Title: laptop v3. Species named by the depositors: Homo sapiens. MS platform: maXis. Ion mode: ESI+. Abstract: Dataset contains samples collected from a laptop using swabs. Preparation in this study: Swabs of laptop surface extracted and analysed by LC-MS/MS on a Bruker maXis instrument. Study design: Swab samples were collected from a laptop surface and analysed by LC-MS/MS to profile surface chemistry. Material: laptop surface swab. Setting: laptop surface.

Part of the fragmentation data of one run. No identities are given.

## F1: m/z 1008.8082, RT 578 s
strong (>30%): 226.9518 362.9250
medium (5-30%): 158.9672 227.9525 294.9451 362.9895 365.1333 413.2784 430.9116 431.9182 498.8973 499.8977 566.8914 566.9448 567.9093 634.8669 673.8972 702.8661 741.8644 770.8604 838.8315 840.8243 872.8387 906.8250 940.8187 974.8129 975.8178
weak (<5%): 379.3708 401.9514 409.2296 634.6536 874.3622 907.8441 936.8107 942.3516 971.5340

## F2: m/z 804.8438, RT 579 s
strong (>30%): 226.9513 362.9275 430.9110
medium (5-30%): 158.9652 227.9547 265.9568 294.9384 362.9640 431.9137 432.9207 498.9016 566.8918 567.8891 570.8604 634.8676 702.8607 770.8499 771.8584 772.8618
weak (<5%): 54.9152 86.0866 159.9682 228.9682 230.9433 242.9301 260.1789 387.3483 425.8875 429.1578 434.4536 544.8697 568.8972 636.9117 766.8733 771.9094 803.2155

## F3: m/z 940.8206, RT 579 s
strong (>30%): 226.9516 362.9276 430.9149
medium (5-30%): 137.0272 158.9641 227.9534 228.9552 274.2992 294.9453 354.2490 404.9123 432.9054 437.1836 470.9493 498.8981 507.1892 509.0494 543.3714 566.8849 566.9602 569.9011 599.8846 605.8925 634.8783 635.8621 638.8610 702.8586 703.9052 770.8596 781.7361 809.4156 838.8516 906.8312
weak (<5%): 287.9889 431.9430 469.9230

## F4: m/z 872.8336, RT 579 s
strong (>30%): 226.9511 362.9256 430.9106
medium (5-30%): 111.9560 150.8293 158.9630 190.0736 218.9164 247.0720 283.0160 294.9446 420.8847 430.9847 431.9133 432.9139 498.9059 502.8842 566.8830 611.4778 634.8782 635.8693 702.8667 703.8720 704.8745 721.9380 770.8358 771.8516 804.8394 808.4767 838.8381
weak (<5%): 147.1207 227.9522 265.9683 462.3151 589.5021 626.5635

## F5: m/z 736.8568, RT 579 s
strong (>30%): 158.9640 226.9521 362.9252 430.9119
medium (5-30%): 167.1638 207.1480 226.9914 227.9522 265.9598 272.7994 294.9391 317.2001 329.8976 347.3438 363.9334 370.8819 380.2852 395.1956 401.9446 431.9102 469.9243 498.8990 535.2529 537.8969 566.8869 566.9900 592.8383 622.2900 634.8651 634.9468 673.3755 698.7300 702.8777 703.8593 733.4714 734.8346

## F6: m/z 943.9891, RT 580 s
strong (>30%): 226.9516 362.9237
medium (5-30%): 90.9733 158.1699 158.9646 193.1178 197.9729 227.9507 228.9661 232.1991 246.2973 254.8824 270.9696 286.9811 302.0982 302.2227 313.2646 376.1123 378.9096 412.1348 430.9117 437.1955 444.8582 471.9595 478.2357 498.8953 600.2741 603.8262 605.8950 702.8988 778.5366 838.8256 879.4922 880.5187 910.2384 943.9921

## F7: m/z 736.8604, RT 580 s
strong (>30%): 226.9537 362.9249
medium (5-30%): 78.0822 100.1362 158.9669 160.9607 197.9729 203.0754 217.1838 226.9924 264.8894 265.9577 295.9738 306.8950 306.9202 308.8932 311.6850 363.9388 422.6897 425.8929 430.9158 431.9224 439.1432 440.8618 442.7678 476.2201 499.9243 513.6630 529.0734 556.7892 566.8966 634.8681 676.4388 701.9610 702.8481 734.5971

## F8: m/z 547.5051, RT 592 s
strong (>30%): 115.9605 325.8535 342.9507 435.8485 440.4647 441.9936 442.7631 452.9821 454.5144 470.2411 508.9761 526.9874 527.4832 534.0474
medium (5-30%): 133.9669 152.1067 167.9398 230.9067 249.9211 267.9922 301.0515 372.3611 388.2249 418.7451 422.4972 474.2298 478.4623 491.9701 495.2926 509.4795 509.9806 515.4849 517.4688 519.0170 528.0043 537.4996

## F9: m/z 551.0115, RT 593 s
strong (>30%): 115.9614 508.9810 526.9866 527.4802
medium (5-30%): 95.0127 113.9594 113.9756 116.9613 133.9690 133.9945 159.0012 166.9473 177.0011 251.1298 288.0121 401.8165 405.9969 409.3535 424.4873 426.8040 431.2524 435.8859 452.8668 471.4882 471.9803 477.0488 510.2384 516.9849 517.9660 518.4922 518.9989 523.9469 525.9808 527.4092 528.0002 546.9458
